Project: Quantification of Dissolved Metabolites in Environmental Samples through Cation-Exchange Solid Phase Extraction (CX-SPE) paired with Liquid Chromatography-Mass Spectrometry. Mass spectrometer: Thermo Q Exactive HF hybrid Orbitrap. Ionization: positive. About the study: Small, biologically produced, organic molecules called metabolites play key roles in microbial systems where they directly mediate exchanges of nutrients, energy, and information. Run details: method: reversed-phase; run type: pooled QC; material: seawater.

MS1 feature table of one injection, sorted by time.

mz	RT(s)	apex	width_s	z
189.066	77	7.8e4	3	-
151.050	77	7.0e4	3	-
140.071	77	6.8e4	6	-
128.144	77	6.6e4	5	-
203.059	77	4.0e5	3	-
244.086	77	2.8e5	3	-
135.044	77	1.8e5	4	-
221.070	77	1.6e5	4	-
129.062	77	1.6e5	2	-
155.107	77	1.4e5	19	-
99.081	77	1.3e5	12	-
120.057	77	1.1e5	3	-
235.076	77	8.7e4	3	-
140.570	77	8.6e4	3	-
219.032	77	7.0e4	3	-
98.061	78	6.0e5	3	-
136.051	78	2.2e5	3	-
183.099	78	5.2e5	3	1
125.096	78	5.1e5	3	1
138.128	78	2.1e5	3	-
107.086	78	1.8e5	3	-
130.967	78	1.2e5	104	-
206.175	78	1.1e5	2	-
250.144	78	8.1e4	4	-
129.554	78	6.6e4	2	-
106.066	78	1.1e5	3	-
264.160	78	7.9e4	4	-
134.060	79	2.0e5	3	-
156.040	79	6.3e4	7	-
128.036	79	6.2e4	3	-
234.995	79	6.2e4	3	-
248.051	79	6.1e4	98	-
99.045	79	3.0e5	6	-
149.027	79	2.2e5	6	-
91.055	79	2.1e5	4	-
163.050	79	1.6e5	3	-
93.070	79	1.1e5	3	-
367.215	79	1.1e5	2	-
173.081	79	1.1e5	2	-
179.128	79	9.3e4	5	-
133.086	79	9.3e4	3	-
167.120	79	8.4e4	3	-
103.055	79	2.9e5	3	-
149.023	79	2.8e5	4	-
114.972	79	1.4e5	119	-
277.105	79	8.9e4	3	-
231.970	79	7.6e4	4	-
177.112	79	6.4e4	2	-
148.977	80	1.7e5	144	-
233.152	80	1.4e5	1	-
201.110	80	1.4e5	3	-
222.544	80	9.6e4	4	-
179.128	80	9.3e4	2	-
224.186	80	7.4e4	5	-
170.081	80	6.5e4	12	-
199.095	80	6.3e4	7	-
140.034	80	3.5e5	3	-
216.096	80	2.7e5	35	-
213.196	80	1.4e5	3	-
209.139	80	1.0e5	3	-
173.129	80	9.9e4	3	-
211.062	80	7.9e4	55	-
249.135	80	6.9e4	3	-
223.108	80	6.6e4	4	-
254.196	80	6.6e4	2	-
235.118	80	6.4e4	3	-
132.004	80	2.0e5	200	-
139.982	80	7.4e4	170	-
258.065	80	7.1e4	2	-
270.155	80	5.2e5	3	-
253.128	80	4.7e5	3	1
275.110	80	3.6e5	3	-
186.956	80	2.4e5	182	-
138.555	80	1.4e5	2	-
127.047	80	1.1e5	2	-
208.028	80	1.0e5	3	-
231.120	80	6.7e4	3	-
212.059	80	6.7e4	3	-
214.906	80	6.2e4	41	-
213.277	80	6.2e4	42	-
178.123	81	5.4e5	4	-
221.060	81	1.1e5	2	-
217.039	81	9.1e4	3	-
222.546	81	8.0e4	6	-
316.197	81	1.5e5	4	-
258.080	81	7.7e4	2	-
187.050	81	7.5e4	3	-
138.055	81	1.5e5	6	-
109.065	81	1.1e5	15	-
267.134	81	8.2e4	4	-
150.085	82	3.0e5	3	1
233.152	82	1.6e5	3	-
157.086	82	1.2e5	6	-
222.076	82	1.1e5	3	-
183.102	82	1.0e5	3	-
304.023	82	9.5e4	3	-
210.044	82	8.2e4	5	-
279.995	82	8.2e4	3	-
142.098	82	7.6e4	3	-
252.144	82	6.7e4	3	-
247.136	82	6.5e4	3	-
339.032	82	5.4e5	3	1
116.017	82	4.3e5	3	-
336.994	82	3.8e5	3	1
298.006	82	2.3e5	3	-
497.036	82	2.3e5	3	1
332.998	82	1.8e5	4	-
182.053	82	1.8e5	3	-
265.080	82	1.6e5	3	-
353.039	82	1.5e5	3	-
125.071	82	1.5e5	4	-
162.055	82	8.5e4	3	-
169.086	82	7.8e4	16	-
218.048	82	6.9e4	2	-
327.050	82	6.5e4	2	-
330.022	82	2.8e5	3	-
243.098	82	2.2e5	3	-
367.027	82	1.8e5	3	-
316.016	82	1.7e5	4	-
327.039	82	1.3e5	3	-
305.044	82	1.2e5	3	-
170.544	82	1.1e5	3	-
326.001	82	1.1e5	3	-
117.055	82	1.0e5	2	-
213.925	82	7.3e4	2	-
466.021	82	6.7e4	2	-
244.986	83	1.6e5	4	-
99.014	83	9.0e4	5	-
394.989	83	8.8e4	4	-
135.081	83	1.7e5	3	-
208.133	83	1.4e5	4	-
221.092	83	7.2e4	7	-
97.040	83	6.7e4	5	-
137.046	84	4.5e5	3	-
283.104	84	1.2e5	2	-
147.055	84	9.9e4	3	-
164.045	84	7.9e4	3	-
296.171	84	7.4e4	3	-
113.060	84	4.1e5	5	-
512.535	84	1.1e5	3	-
143.070	84	1.2e5	18	-
186.113	84	1.1e5	4	-
183.015	84	7.6e4	3	-
197.941	85	3.3e5	3	-
489.532	85	1.5e5	4	2
129.055	85	1.2e5	7	-
174.055	85	1.1e5	3	-
134.036	85	9.6e4	3	-
137.060	85	7.2e4	21	-
217.029	85	6.6e4	2	-
127.039	85	2.2e5	3	-
173.081	85	1.6e5	7	-
226.039	85	1.1e5	3	-
159.065	85	9.5e4	3	-
176.092	85	1.1e5	3	-
230.048	86	4.1e5	3	1
340.000	86	7.5e4	3	-
155.045	86	9.0e4	3	-
123.117	86	6.5e4	6	-
160.133	86	6.9e4	3	-
236.165	86	6.4e4	6	-
231.170	86	6.1e4	3	-
511.545	87	6.5e4	3	-
172.133	87	2.6e5	6	-
180.102	87	1.9e5	5	-
350.012	87	1.0e5	3	-
391.039	87	7.1e4	3	-
218.092	87	1.3e5	3	-
157.086	87	9.9e4	6	-
99.014	87	6.1e4	2	-
130.065	88	3.6e5	4	1
142.086	88	1.6e5	4	-
330.212	88	1.1e5	2	-
139.087	88	6.9e4	3	-
183.149	88	7.7e4	3	-
155.118	89	1.1e5	3	-
157.086	89	1.0e5	4	-
110.522	89	9.6e4	12	-
193.107	89	7.3e4	3	-
202.144	89	6.5e4	7	-
215.090	89	4.7e5	180	-
146.060	89	1.8e5	3	-
238.165	89	1.2e5	3	-
229.155	89	1.0e5	4	-
135.055	89	9.9e4	3	-
210.134	89	6.4e4	3	-
149.023	89	2.3e5	4	-
127.076	89	2.1e5	2	-
198.149	90	1.4e5	3	-
155.070	90	1.3e5	4	-
153.055	90	7.8e4	20	-
232.022	90	6.5e4	3	-
250.033	90	6.3e4	3	-
171.065	90	1.2e5	4	-
163.050	90	8.5e4	7	-
200.005	90	6.3e4	3	-
128.107	91	2.4e5	10	-
209.139	91	2.8e5	3	-
254.196	91	1.9e5	3	-
231.120	91	1.5e5	3	-
210.149	91	1.3e5	5	-
226.165	91	9.9e4	3	-
253.118	91	8.8e4	4	-
196.154	92	7.6e4	3	-
223.108	92	7.5e4	5	-
179.128	92	2.2e5	3	-
224.186	92	1.2e5	3	-
201.110	92	1.0e5	3	-
268.176	92	9.0e4	3	-
240.144	92	8.2e4	3	-
245.100	92	8.0e4	3	-
188.563	93	1.8e5	42	-
170.118	93	4.6e5	3	1
216.159	93	9.5e4	4	-
210.113	93	7.0e4	6	-
147.102	93	1.1e5	3	-
157.086	93	9.6e4	5	-
131.070	93	9.1e4	11	-
149.023	94	2.4e5	4	-
131.107	94	1.6e5	3	-
117.091	94	1.1e5	4	-
166.144	94	9.1e4	4	-
194.175	94	5.9e5	5	1
99.014	94	6.5e4	5	-
141.091	95	2.5e5	4	-
182.013	95	9.8e4	16	-
113.096	95	2.2e5	3	-
173.129	95	7.6e4	3	-
172.133	95	1.9e5	3	-
127.075	95	1.1e5	2	-
163.050	96	2.1e5	3	-
155.042	96	6.8e4	7	-
149.023	96	2.0e5	1	-
171.993	96	1.8e5	311	-
234.134	96	1.5e5	10	-
225.110	96	1.2e5	11	-
167.107	97	1.9e5	17	-
248.186	97	1.3e5	12	-
110.522	97	1.0e5	9	-
231.170	97	9.7e4	3	-
131.061	97	7.7e4	4	-
185.117	97	7.5e4	18	-
138.091	97	1.1e5	5	-
157.086	97	8.2e4	1	-
143.534	97	7.4e4	11	-
216.096	97	2.5e5	43	1
220.082	97	2.2e5	3	-
167.045	97	9.9e4	3	-
231.971	97	8.5e4	192	-
110.060	98	3.5e5	7	-
158.118	98	1.5e5	5	-
248.113	98	1.2e5	3	-
136.073	98	2.5e5	4	-
159.149	98	1.4e5	3	-
96.081	98	8.6e4	4	-
227.175	98	7.0e4	3	-
211.058	98	2.9e5	9	-
149.023	98	2.1e5	5	-
218.139	98	1.2e5	4	-
161.065	98	8.3e4	3	-
268.049	98	7.5e4	10	-
226.039	99	1.7e5	4	-
235.039	99	1.3e5	3	-
321.131	99	1.1e5	3	-
172.097	99	8.4e4	4	-
206.102	99	2.3e5	10	-
134.036	99	1.3e5	3	-
154.086	99	1.0e5	5	-
189.076	99	9.0e4	9	-
131.534	99	7.8e4	2	-
229.069	99	7.5e4	10	-
207.044	99	7.4e4	4	-
169.047	99	7.3e4	3	-
113.006	99	6.4e4	3	-
129.055	99	3.9e5	3	-
133.086	99	3.8e5	3	-
204.087	99	2.9e5	3	-
232.118	99	2.1e5	3	-
147.065	99	1.2e5	3	-
228.105	99	1.2e5	7	-
231.018	99	9.0e4	3	-
188.128	99	7.8e4	4	-
360.223	99	7.3e4	5	-
229.126	99	6.1e4	5	-
237.124	100	1.4e5	4	-
217.039	100	7.7e4	5	-
174.055	100	3.7e5	4	1
314.043	100	9.7e4	7	-
245.096	100	6.9e4	155	-
154.550	100	6.4e4	3	-
314.181	101	5.4e5	3	1
342.213	101	2.2e5	3	-
297.155	101	1.9e5	3	-
319.137	101	1.5e5	3	-
178.107	101	1.1e5	3	-
392.059	101	7.8e4	3	-
489.040	101	7.4e4	3	-
286.051	101	2.4e5	3	-
351.032	101	1.1e5	3	-
111.044	102	2.9e5	4	-
213.110	102	1.9e5	3	-
136.112	102	1.6e5	6	-
182.118	102	1.1e5	6	-
191.128	102	9.6e4	4	-
236.186	102	1.2e5	4	-
192.138	102	8.7e4	4	-
112.076	102	3.9e5	5	-
157.086	102	9.9e4	6	-
99.014	102	6.5e4	3	-
258.170	103	3.5e5	3	1
308.171	103	8.6e4	3	-
147.055	103	3.2e5	3	-
190.144	103	9.8e4	4	-
136.039	103	9.3e4	4	-
139.050	104	1.9e5	3	-
223.154	104	6.7e4	7	-
136.051	104	1.0e5	3	-
245.136	104	9.3e4	5	-
127.076	104	8.8e4	5	-
189.066	104	1.2e5	4	-
110.522	104	8.6e4	3	-
157.086	104	8.0e4	3	-
184.133	105	5.1e5	4	1
208.118	105	7.2e4	3	-
340.197	105	6.4e4	3	-
213.074	105	3.7e5	3	-
191.091	105	1.9e5	6	-
156.138	105	1.6e5	3	-
142.526	105	8.7e4	3	-
156.049	105	8.6e4	3	-
101.024	105	5.2e5	3	-
119.034	105	2.7e5	3	-
151.531	105	2.7e5	3	2
250.129	105	2.1e5	3	-
236.149	105	1.7e5	3	-
105.055	105	8.7e4	3	-
173.081	105	7.9e4	4	-
247.039	105	7.6e4	3	-
265.050	105	7.1e4	3	-
222.097	106	5.8e5	3	1
205.071	106	3.7e5	3	-
284.044	106	2.7e5	3	-
261.028	106	1.4e5	3	-
210.170	106	1.0e5	5	-
243.018	106	1.0e5	3	-
300.017	106	9.9e4	3	-
144.541	106	8.3e4	3	-
110.522	106	7.9e4	1	-
270.065	106	6.8e4	5	-
238.201	106	4.5e5	6	1
193.144	106	4.1e5	6	1
163.039	106	2.4e5	3	-
277.096	106	6.1e4	5	-
120.081	106	2.2e5	4	-
166.086	106	1.2e5	6	-
260.151	106	1.2e5	109	-
223.957	106	6.3e4	3	-
129.052	107	1.6e5	94	-
127.075	107	8.9e4	3	-
317.111	107	7.9e4	4	-
113.060	107	2.8e5	8	-
197.129	107	1.6e5	3	-
154.086	108	1.7e5	3	-
99.014	109	6.6e4	10	-
117.103	109	2.1e5	5	-
199.144	109	6.4e4	3	-
151.073	109	8.1e4	3	-
129.091	110	4.8e5	4	1
111.081	110	3.9e5	4	1
138.055	110	3.8e5	3	1
323.046	110	6.1e4	4	-
127.076	110	1.3e5	4	-
286.070	110	6.8e4	3	-
137.076	110	1.7e5	3	-
374.239	110	1.1e5	3	-
151.075	110	7.7e4	5	-
111.117	110	6.5e4	3	-
97.065	111	3.2e5	7	-
211.058	111	9.9e4	3	-
163.050	112	2.8e5	3	1
234.134	112	1.8e5	3	-
183.102	113	2.6e5	7	1
127.076	114	1.6e5	3	-
165.091	114	7.6e4	13	-
223.097	114	7.2e4	51	-
149.023	114	2.0e5	3	-
172.133	114	1.8e5	3	-
147.055	114	8.9e4	4	-
116.107	115	2.4e5	4	-
167.068	115	8.0e4	4	-
202.144	115	9.1e4	4	-
204.087	115	1.9e5	3	-
159.092	115	9.3e4	4	-
132.081	115	6.8e4	2	-
157.086	115	2.7e5	4	-
139.075	115	2.3e5	4	-
174.113	115	1.5e5	3	-
282.191	115	8.3e4	3	-
146.060	116	1.7e5	4	-
144.081	116	1.1e5	4	-
